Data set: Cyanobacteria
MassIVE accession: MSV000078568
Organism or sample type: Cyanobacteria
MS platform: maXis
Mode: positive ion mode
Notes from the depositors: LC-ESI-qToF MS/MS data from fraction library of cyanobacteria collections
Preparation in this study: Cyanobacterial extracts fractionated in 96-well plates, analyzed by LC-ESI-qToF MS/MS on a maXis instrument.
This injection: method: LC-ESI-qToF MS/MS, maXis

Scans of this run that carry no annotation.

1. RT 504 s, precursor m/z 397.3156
111.1140 18
133.1037 21
147.0661 20
147.1199 18
171.1101 18
173.0951 100
175.1115 27
191.1055 69
192.1083 29
209.1245 19
217.1178 18
271.2326 21
356.4391 18
363.3042 37
379.2945 42
380.3088 26
381.3096 49
395.2880 29

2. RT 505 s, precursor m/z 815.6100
285.1105 5
317.2013 5
337.1440 5
346.1425 5
379.2911 6
418.8902 5
419.2900 100
420.2933 29
421.2922 9
436.2866 6
437.2981 16
438.3127 9
459.3410 5
460.3140 7
461.3200 6
489.2468 6
531.3770 6
533.7977 7

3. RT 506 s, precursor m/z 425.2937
121.0950 98
158.9661 88
169.1057 74
239.1409 93
243.1370 93
247.1260 100
269.1839 81
269.2982 79
284.0662 88
295.1965 95
308.9115 78
333.0596 86
337.1842 98
346.1277 78
377.8892 91
380.3113 76
385.1670 81
423.3709 76

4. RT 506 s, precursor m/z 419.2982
93.0677 69
118.9471 87
146.1049 87
154.1644 68
171.1368 91
191.1002 72
192.1058 79
203.1431 66
220.9377 93
239.2453 78
241.1115 71
248.9848 75
273.1134 72
303.2527 69
325.0549 74
358.7755 100
382.2426 75
417.3270 100

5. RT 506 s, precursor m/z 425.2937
113.0566 81
157.0969 69
165.0842 88
176.8669 97
236.1583 90
237.1595 90
253.1952 78
256.1970 100
289.9229 69
291.1408 72
308.8797 69
327.1720 72
329.2887 78
340.1986 88
352.3689 90
404.3210 83
408.1682 72
410.3067 74

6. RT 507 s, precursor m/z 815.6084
158.9620 5
205.1280 5
343.1492 5
358.1575 6
358.1989 5
376.3134 7
418.8863 6
419.2896 100
420.2914 38
421.2998 9
432.8797 5
435.2724 5
437.3002 16
461.3249 6
462.2716 5
466.5352 5
657.3176 6
668.6848 5

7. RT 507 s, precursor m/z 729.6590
226.9492 5
337.2310 19
376.3165 100
377.3181 38
378.3307 4

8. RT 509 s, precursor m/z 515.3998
170.1146 64
228.9507 47
235.0047 60
235.1279 100
242.9209 56
264.1309 47
341.1736 55
345.2297 55
384.1690 53
385.1869 61
420.7963 53
450.8041 50
454.2379 52
462.2309 61
473.1987 50
492.6797 49
499.2577 55
513.3660 59

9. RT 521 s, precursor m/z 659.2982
158.9635 57
169.0978 74
201.1254 57
225.0513 86
259.0242 59
322.1797 67
325.2693 57
355.2293 100
376.3196 85
383.3213 62
396.0908 59
443.7513 57
526.8669 63
541.7408 58
542.7929 73
585.3730 62
598.3063 73
615.3341 60

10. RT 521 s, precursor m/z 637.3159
147.1175 29
226.9453 18
240.9570 19
294.9433 18
337.0219 97
341.2089 18
355.2268 100
356.2267 42
357.2342 28
393.0902 83
394.0810 29
430.9076 22
456.1936 20
470.1173 26
495.1680 19
525.1747 64
581.2465 77
616.8014 18

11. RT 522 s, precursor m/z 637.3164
147.1153 57
226.9487 28
295.1075 28
305.1633 29
309.2403 23
319.1467 23
337.0207 100
355.2253 71
356.2284 30
385.1981 24
393.0823 46
394.0912 23
405.6790 27
459.1915 23
469.1166 62
525.1769 75
581.2377 45
582.2401 41

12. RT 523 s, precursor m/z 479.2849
147.1146 47
179.1506 50
203.1373 61
232.1440 65
254.9241 75
255.9834 70
300.9036 56
331.1186 58
333.1354 62
335.1110 49
379.9964 47
403.2808 59
408.8151 51
413.7806 64
439.3220 100
476.2884 49
476.3796 46
477.3784 71

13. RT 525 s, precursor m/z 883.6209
154.0557 6
172.1213 5
239.1407 6
301.2112 5
331.2094 6
352.9109 5
450.1135 5
453.2950 100
454.2979 32
455.2957 6
457.3208 6
471.3068 11
472.3025 9
494.3170 7
527.7947 6
633.8430 6
694.6879 5
824.4963 6

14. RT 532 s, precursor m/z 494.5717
177.0209 9
177.1057 7
201.0751 9
226.9512 26
282.1644 7
288.9210 17
294.9781 9
311.8856 8
334.1762 10
355.2375 7
364.2182 7
367.1985 8
452.2792 10
453.2940 8
453.3331 11
455.2931 8
492.5443 8
494.5664 100

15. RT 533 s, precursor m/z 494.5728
89.0566 47
166.0525 43
203.0241 44
209.1501 43
226.9449 95
258.0644 44
259.2103 43
288.9172 100
324.1838 55
330.0841 47
353.0683 50
373.9492 46
412.1876 49
425.3104 46
437.8249 49
453.2852 62
460.3014 43
471.3242 53

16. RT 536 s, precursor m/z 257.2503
97.0968 48
98.1016 46
103.0738 72
104.0826 45
111.1138 47
123.1140 54
131.1040 47
139.1085 47
143.1417 47
145.1167 50
149.1302 99
157.1344 52
159.1343 56
163.1617 61
173.1492 72
187.1673 100
219.2089 45
249.2363 47

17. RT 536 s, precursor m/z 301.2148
50.9773 5
93.0697 6
96.0913 7
151.1447 5
237.1444 6
239.2548 6
240.2420 9
257.2502 6
257.2975 5
258.2487 30
259.2516 5
259.2853 7
270.1678 7
276.2616 10
299.1094 7
299.1488 6
299.2662 6
301.2116 100

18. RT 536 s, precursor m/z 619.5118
187.0471 6
221.1451 6
262.1756 100
263.1815 26
266.1727 6
268.1986 6
297.2205 6
321.2018 6
374.2996 15
377.3257 6
414.8589 10
419.3571 15
420.3664 9
571.4867 6
574.4895 11
581.2538 6
591.4085 6
617.4242 29

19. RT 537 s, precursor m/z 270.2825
135.0023 92
161.1316 81
222.0814 72
231.8472 75
233.8974 79
244.8721 100
251.1978 79

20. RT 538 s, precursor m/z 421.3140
126.9667 20
149.0210 20
161.1444 22
224.9144 21
227.2007 25
290.2119 27
295.1917 100
303.2394 23
313.2041 95
314.2028 39
314.7003 25
331.2164 47
332.2085 26
359.2137 21
360.2141 21
363.2994 24
377.2437 21
416.2672 23

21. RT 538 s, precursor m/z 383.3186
62.0220 30
135.1158 66
183.1144 27
195.1147 73
210.1451 27
223.1476 33
251.1792 30
295.1956 100
296.2047 31
297.2545 33
313.2072 64
314.2027 60
331.2115 92
332.2128 45
342.2287 28
360.2458 56
363.3023 98
364.3083 43

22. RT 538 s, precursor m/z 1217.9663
421.3058 100
422.3085 37
423.3136 7
424.3262 5
439.3206 16
440.3182 4
462.3293 6
463.3333 4
819.6195 32
820.6260 28
821.6378 6

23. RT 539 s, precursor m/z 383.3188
157.1147 28
174.1015 26
183.1210 32
223.1574 27
239.0950 27
295.1928 91
296.1954 43
298.2243 36
313.2059 100
314.2050 34
331.2108 57
332.2145 34
359.1944 27
360.2459 25
363.3066 83
365.3130 30
367.3330 74
381.2574 39

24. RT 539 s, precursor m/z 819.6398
208.2102 6
259.1209 6
290.0862 6
302.2109 6
316.2453 6
355.2150 10
361.2008 6
421.3061 100
422.3104 37
423.3227 11
433.2451 6
439.3160 19
455.2513 7
462.3312 8
530.2400 6
536.3538 8
628.4041 7
652.4618 7

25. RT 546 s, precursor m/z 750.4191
167.0802 8
315.0996 7
357.1721 7
359.1195 8
518.2234 7
542.9286 7
632.4210 7
657.3804 8
661.3004 8
709.3749 100
710.3720 31
710.4797 7
711.3754 39
711.5624 8
712.3811 20
712.4440 7
713.3851 13
748.4598 7

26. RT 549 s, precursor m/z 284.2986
95.0853 58
102.0846 58
110.9357 56
116.1077 54
123.0855 59
125.1299 51
126.1472 50
129.0905 57
130.1260 58
153.1211 77
197.0173 52
223.2013 100
247.2461 75
251.1350 57
265.2489 98
266.2727 54
269.1973 57
275.1703 53

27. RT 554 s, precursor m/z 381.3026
95.0835 46
109.1005 100
115.0487 42
145.9406 39
157.0996 39
161.0714 50
163.1494 42
183.1347 42
186.2236 45
243.9392 41
249.2243 40
267.1735 38
285.2053 46
322.2022 43
331.2096 90
332.2255 41
366.3603 39
373.4075 44

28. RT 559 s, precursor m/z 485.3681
158.9653 85
160.1176 87
273.0415 83
288.9177 78
341.2425 92
353.3241 78
365.1530 100
371.2600 83
379.3031 82
389.2837 83
425.7910 85
442.3360 83
447.0116 82
452.2831 80
467.2240 78
467.3488 88
475.8726 78
483.2495 83

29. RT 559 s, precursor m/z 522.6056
184.8894 36
209.0725 43
216.0484 29
225.0815 32
270.3087 34
271.3208 32
276.0856 34
376.8649 34
417.2545 41
429.2975 36
452.2154 29
456.8279 39
461.1347 36
466.4370 43
485.3587 100
519.3375 36

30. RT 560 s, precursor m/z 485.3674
162.9919 61
288.9217 70
295.2008 60
323.2250 69
339.0701 60
339.2900 51
347.8750 57
350.2922 100
371.2454 60
415.2453 68
439.8288 58
442.3439 74
447.8293 64
458.8263 60
482.2951 64
482.7979 68
483.4585 62
483.7430 53

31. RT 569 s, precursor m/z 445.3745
147.1155 19
161.1293 22
171.1147 17
213.1589 23
237.1355 18
287.2028 25
293.2338 21
308.8908 18
315.2267 20
320.2932 19
391.3434 31
403.2179 21
409.3467 32
410.3515 46
415.8126 20
427.3562 100
428.3620 30
429.3636 21

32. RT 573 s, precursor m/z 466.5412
207.1665 56
249.1806 50
259.9263 59
360.8952 100
362.9323 80
368.3482 77
379.3390 50
398.3377 59
399.2718 53
409.2886 79
425.2912 76
428.3877 51
429.3275 77
430.9291 64
463.3463 76

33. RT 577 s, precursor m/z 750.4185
226.9473 9
227.9723 5
625.3937 4
653.3173 13
693.3521 8
694.3412 6
695.3333 6
709.3798 100
710.3795 62
711.3805 33
712.0626 4
712.3819 19
713.3874 4
747.8405 4
750.4089 6

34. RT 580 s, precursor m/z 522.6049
133.0853 32
169.0853 40
175.0747 30
237.1050 34
253.0376 31
257.2501 32
270.3126 29
271.3113 29
283.1584 28
305.2672 28
316.2137 30
318.8702 34
320.8618 100
456.8200 33
464.9987 40
495.8383 29
520.3826 32
520.4689 39

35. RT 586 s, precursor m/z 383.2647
125.1342 89
134.1042 63
137.9741 70
145.0939 65
147.1124 83
150.1163 84
161.1316 100
167.1029 89
197.1345 67
209.1329 67
224.8724 75
250.1768 81
267.1664 89
344.2713 67
362.8174 65
365.3087 75
381.1114 68
381.3484 67

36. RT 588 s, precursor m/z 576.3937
174.9377 9
199.0566 8
226.9485 12
244.1879 9
264.1240 10
297.1461 10
336.9254 9
342.2732 9
505.3326 9
515.4499 9
525.2888 9
545.2689 8
556.2458 13
565.8965 9
574.3463 8
574.3967 12
574.4865 11
576.3863 100

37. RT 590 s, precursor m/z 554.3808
179.0370 59
210.1162 56
216.9224 67
226.9544 100
254.1378 60
268.9433 69
282.8842 56
288.9124 64
348.8745 55
418.8794 55
486.3579 56
498.8886 55
544.1083 64
551.6276 60
551.9128 74
552.3197 65
552.3793 59
552.4241 59

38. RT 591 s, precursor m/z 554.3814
253.2904 55
313.1306 55
325.2324 47
333.2412 50
339.2156 61
358.2632 49
404.9178 46
420.8764 66
423.0638 51
444.8928 55
469.3945 50
495.2037 49
525.4154 52
530.3497 51
534.2760 47
544.3804 51
551.3259 54
551.8828 100

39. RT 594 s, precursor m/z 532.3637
226.9492 18
254.1352 6
277.1860 8
294.3200 7
362.9311 9
365.3336 6
372.1828 8
431.9264 6
492.3627 7
496.3012 7
513.0415 7
520.2847 6
521.3693 7
529.4227 6
529.8953 6
530.3942 8
530.7975 6
532.3583 100

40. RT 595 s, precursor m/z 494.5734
220.9360 34
226.9497 100
254.8398 42
260.8901 35
264.1376 55
270.3139 46
294.9380 41
352.9053 34
356.9062 36
362.9248 72
372.6548 46
413.0101 41
417.9109 37
430.9110 35
453.3225 50
492.1855 34
492.4946 33
492.5459 56

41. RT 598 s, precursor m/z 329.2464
150.1358 6
152.1595 7
161.0884 7
167.0852 6
207.2117 7
258.8548 7
261.0563 8
265.2440 6
268.2754 16
269.2820 7
285.2829 8
286.2796 12
304.9086 7
307.1824 10
309.9445 7
313.2717 8
327.2365 9
329.2418 100

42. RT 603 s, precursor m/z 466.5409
235.1291 67
242.2780 88
284.8522 100
303.1390 82
352.8444 93
376.3398 68
384.2108 65
395.1890 63
400.0509 88
401.2421 82
424.2730 88
425.2424 68
437.1524 68
464.3546 70

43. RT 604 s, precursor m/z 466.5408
184.8921 6
216.2591 7
217.0296 7
242.2863 14
243.2957 7
243.9326 5
299.3388 6
329.0292 6
400.2496 6
422.2171 7
425.0110 5
427.2009 8
455.2576 6
463.3300 6
464.2344 8
464.3073 9
464.7492 6
466.5338 100

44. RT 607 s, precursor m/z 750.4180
226.9450 5
709.3791 100
710.3822 39
711.3779 51
712.3802 19
750.4073 8

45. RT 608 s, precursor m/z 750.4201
226.9494 4
709.3798 100
710.3846 44
711.3800 54
712.3796 15
747.8487 5

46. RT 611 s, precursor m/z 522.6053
184.8894 66
189.0123 61
270.2727 58
270.3163 100
271.3175 61
281.0620 57
320.8587 68
321.1486 62
321.8570 77
340.1551 65
371.7856 91
388.8482 86
456.8391 61
461.7205 66
483.2212 62
519.6876 66
520.3730 58
520.5645 95

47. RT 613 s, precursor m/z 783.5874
189.0129 5
393.2950 100
394.2996 28
413.2637 62
414.2675 13

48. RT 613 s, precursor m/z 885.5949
413.2638 33
414.2682 7
494.5625 25
495.2975 100
495.5690 9
496.3012 33
496.5699 5
536.3195 4

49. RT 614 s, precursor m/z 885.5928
226.9517 5
301.1380 6
413.2627 28
414.2671 9
494.5623 31
495.2972 100
495.5657 6
496.2988 33
497.3024 11

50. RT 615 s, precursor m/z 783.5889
174.9344 5
177.0573 4
226.9483 19
281.1446 5
301.1299 6
302.1350 4
329.2449 5
336.2193 5
393.2925 100
394.2973 16
395.3033 5
413.2640 23
414.2685 17
415.2719 5
416.2607 5
444.8684 4
716.8364 5
781.5322 7

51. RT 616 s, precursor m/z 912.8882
226.9451 7
413.2594 5
521.5778 6
522.5929 100
523.1165 4
523.5970 38
524.6005 10
525.3641 4
525.6066 7
564.6495 4

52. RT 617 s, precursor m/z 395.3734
95.0813 35
113.1307 37
115.1357 34
119.0840 37
128.0667 36
133.0994 71
145.0993 49
146.1038 35
149.0222 58
157.1003 55
158.9606 43
159.1160 83
161.1316 35
255.2099 61
275.2773 66
357.8000 34
393.1956 34
393.2981 100

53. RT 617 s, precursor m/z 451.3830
125.0896 5
158.9786 5
160.9926 5
189.0122 4
226.9455 7
246.8601 6
301.1442 6
308.2227 5
366.4127 6
387.2870 7
396.3723 6
409.1180 4
413.2653 100
414.2690 20
443.4791 4
448.2740 5
449.1937 6

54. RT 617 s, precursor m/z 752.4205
301.1372 13
413.2634 100
414.2677 37
415.2717 9
709.3793 39
710.3815 15
711.3799 24
712.3843 11

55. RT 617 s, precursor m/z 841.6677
135.0023 12
216.9209 12
226.9473 40
301.1354 17
313.2707 12
362.9179 21
413.2631 100
414.2647 50
427.3087 12
429.3630 12
430.9091 26
451.3748 77
452.3819 19
454.3006 12
499.0024 14
508.5685 11
566.8806 43
634.8729 20

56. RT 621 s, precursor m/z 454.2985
171.0056 6
184.8882 5
301.1383 12
302.1412 6
320.8701 4
362.9386 5
390.8242 4
413.2643 100
414.1131 4
414.2674 49
415.2713 4
454.2966 5

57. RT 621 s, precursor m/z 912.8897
252.8724 4
494.5572 5
521.5698 5
522.5946 100
523.5968 38
524.5986 13
594.8354 4
909.6437 6

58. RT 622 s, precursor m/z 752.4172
189.0123 21
301.1411 12
413.2644 100
414.2686 27
415.2658 8
416.2648 7
570.8690 4
653.3032 8
693.3651 13
695.3406 7
709.3797 75
709.5089 5
710.3810 47
711.3785 65
712.3786 28
713.3885 11
750.3998 13
750.5150 6

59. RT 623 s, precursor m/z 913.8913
217.0854 5
224.1598 4
226.9511 9
227.9483 4
293.2303 5
520.5775 9
522.5933 100
523.4307 4
523.5974 25
524.3558 4
524.5969 16
646.8488 4
719.8635 5
865.2238 4

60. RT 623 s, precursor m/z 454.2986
109.0985 9
144.9838 8
158.9646 10
162.9713 6
184.8813 7
254.2864 7
284.0363 6
289.8997 7
301.1352 12
386.8333 11
412.4062 8
413.2641 100
414.2669 24
425.0399 7
431.2696 8
435.2691 7
452.3002 9
452.5125 7
